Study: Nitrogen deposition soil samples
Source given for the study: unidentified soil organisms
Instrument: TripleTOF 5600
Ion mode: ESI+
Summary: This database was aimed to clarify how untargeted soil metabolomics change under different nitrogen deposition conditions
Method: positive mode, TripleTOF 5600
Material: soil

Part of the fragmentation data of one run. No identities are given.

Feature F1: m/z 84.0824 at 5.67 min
m/z: 41.0416,42.0367,43.0562,57.9354
Intensity: 2710,10000,1017,484

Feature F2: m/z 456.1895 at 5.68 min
m/z: 145.0528,158.0538,158.0593,160.0761,173.0833,331.1505,345.1530,392.1482
Intensity: 894,537,403,10000,6016,1157,1182,420

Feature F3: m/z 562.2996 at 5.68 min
m/z: 155.0713,231.0894,263.1042,291.1007,323.1291,425.1916,545.2572,545.2795
Intensity: 454,416,1183,622,10000,2725,2341,638

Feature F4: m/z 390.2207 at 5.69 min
m/z: 83.0482,105.0724,107.0472,121.0674,133.0639,147.0780,155.0705,173.0769,173.0909,181.0829,181.0934,355.0766,373.1819,373.1966
Intensity: 1120,2783,989,601,3149,662,2380,4297,1976,551,735,1029,10000,3691

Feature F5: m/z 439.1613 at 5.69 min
m/z: 107.0843,145.0526,160.0751,173.0842,184.0802,301.1122,331.1516,439.1562
Intensity: 628,1704,10000,5029,549,703,737,424

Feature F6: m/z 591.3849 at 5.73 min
m/z: 136.0753,199.1459,201.1351,219.1030,249.1597,259.1502,263.1491,332.1913,341.0929,447.2966,475.2891,556.3447,574.2869,574.3431
Intensity: 543,438,660,1378,980,999,1888,1132,573,1969,5244,3477,1116,10000

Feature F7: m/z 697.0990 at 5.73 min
m/z: 169.0602,178.0603,232.0980,233.1063,284.1011,285.0666,293.2432,309.0384,383.1387,383.1685,551.1884,615.1326,615.1562,633.1452
Intensity: 5425,1116,1912,1437,2644,1060,717,1103,819,1228,2455,1556,7524,10000

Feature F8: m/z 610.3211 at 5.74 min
m/z: 73.0468,137.0606,147.0654,187.0686,193.0835,221.0829,266.9989,274.2721,281.0518,317.1337,339.1137,355.0692,400.9877,441.1838
Intensity: 912,999,2717,1167,3557,1268,2440,6514,3220,1520,2161,10000,1282,3137

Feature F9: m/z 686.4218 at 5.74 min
m/z: 120.0827,185.1706,274.2784,413.1858,423.2563,522.3293,658.4287,686.4223
Intensity: 280,347,1584,1037,787,583,327,10000

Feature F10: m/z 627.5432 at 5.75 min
m/z: 256.2618,256.2718,274.2718,275.2766,318.3017
Intensity: 670,628,1815,1129,10000

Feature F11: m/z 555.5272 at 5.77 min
m/z: 114.0739,256.2639,281.2620,282.2617,555.5266
Intensity: 578,1238,822,8818,10000

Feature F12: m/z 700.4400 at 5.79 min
m/z: 179.0565,213.1607,214.1529,274.2753,290.1469,389.2144,488.2672,502.3119,556.3307,587.3458,665.3713,672.4392,682.4198,700.4339
Intensity: 363,422,370,1017,1046,499,359,607,426,482,373,1218,472,10000

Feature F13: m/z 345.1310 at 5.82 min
m/z: 95.0493,109.0321,138.0263,141.0720,148.0495,155.0687,163.0773,166.0238,181.0498,191.0679
Intensity: 407,436,858,496,508,520,1199,672,10000,2803

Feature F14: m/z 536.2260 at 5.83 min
m/z: 147.0660,207.0649,223.0663,265.0173,281.0522,299.0642,326.9648,326.9826,341.0207,415.0340,503.0991,519.1399,519.1603,536.2319
Intensity: 2510,496,618,617,10000,1073,1060,748,1528,2037,2010,943,471,1278

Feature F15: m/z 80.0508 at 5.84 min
m/z: 50.0190,51.0260,53.0418,78.0353,80.0511
Intensity: 257,1213,2910,1129,10000

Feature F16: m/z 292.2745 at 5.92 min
m/z: 41.0415,74.0590,81.0335,88.0744,89.0803,90.0798,118.0841,119.0871,123.0760,151.1113,242.2467,243.2539,244.2528,292.2740
Intensity: 530,673,408,2617,1549,1173,804,848,917,604,2048,1155,7446,10000

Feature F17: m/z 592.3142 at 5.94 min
m/z: 290.2669,321.1133,353.1378,557.3662
Intensity: 6113,1837,10000,1453

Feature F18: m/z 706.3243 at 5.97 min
m/z: 69.0362,155.0699,241.1088,242.2427,290.2694,291.2723,292.2761,395.1844,437.1918,517.2252,653.3887,689.3885,689.4189,706.3257
Intensity: 562,1317,646,479,8687,10000,3613,582,2988,490,709,647,647,3152

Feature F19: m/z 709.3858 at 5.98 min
m/z: 119.0823,437.1913,709.3770
Intensity: 199,1268,10000

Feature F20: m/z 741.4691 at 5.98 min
m/z: 119.0866,135.0795,156.1053,275.2005,281.1364,292.2288,310.2375,415.2160,416.2086,432.2389
Intensity: 4485,1047,581,1456,866,3425,1729,10000,1159,1880

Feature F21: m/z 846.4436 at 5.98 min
m/z: 119.0858,135.0806,281.1390,415.2108,432.2375
Intensity: 2258,754,930,10000,2460

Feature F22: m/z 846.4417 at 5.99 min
m/z: 119.0857,135.0809,281.1388,415.2099,432.2365
Intensity: 2400,970,1360,10000,2329

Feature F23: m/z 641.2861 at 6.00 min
m/z: 119.0851,124.9907,135.0804,144.0253,166.0371,185.0125,227.0800,233.0745,300.1095,367.1460,434.1826,434.6793,453.1370,453.1646
Intensity: 3823,557,839,840,2411,591,936,3584,5845,5796,10000,1512,529,1625

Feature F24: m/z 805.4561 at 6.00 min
m/z: 119.0849,120.0898,135.0798,166.0364,281.1347,397.1924,415.2105,416.2139,432.2418,433.2362,437.1886
Intensity: 4111,1406,1043,471,692,614,9839,10000,1519,2184,699

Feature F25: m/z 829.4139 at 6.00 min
m/z: 119.0851,120.0863,133.0635,135.0791,263.1301,281.1371,397.1928,411.1784,414.1768,415.2094,516.1487,531.2682
Intensity: 5483,421,516,1260,622,676,684,409,666,7471,739,10000

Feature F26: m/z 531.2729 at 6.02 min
m/z: 91.0555,107.0862,119.0859,133.0652,135.0805,263.1274,397.2006,411.1786,531.2746
Intensity: 499,461,10000,1328,486,813,517,417,1990

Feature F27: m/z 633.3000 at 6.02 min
m/z: 91.0530,119.0849,135.0786,136.0395,158.0486,225.0882,225.1008,271.0673,292.1212,359.1573,359.6588,426.1997,437.1921,499.1888
Intensity: 2177,9561,1138,1714,10000,7554,980,1075,8882,6187,3406,7080,2048,2917

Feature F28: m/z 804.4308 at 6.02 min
m/z: 119.0859,135.0807,281.1424,415.2135,432.2358
Intensity: 2455,668,707,10000,2095

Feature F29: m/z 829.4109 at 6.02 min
m/z: 107.0884,119.0860,133.0655,135.0826,147.0657,263.1288,281.1350,307.1207,397.2164,415.2120,516.1400,531.2733,532.2791
Intensity: 612,8296,606,1322,637,751,1447,541,616,8970,776,10000,428

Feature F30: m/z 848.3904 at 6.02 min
m/z: 119.0858,120.0885,135.0804,281.1399,282.1401,415.2110,416.2142,417.2175,432.2379,433.2398,434.1828,434.2430
Intensity: 3611,1312,833,667,603,4937,10000,6538,1301,2418,530,1754
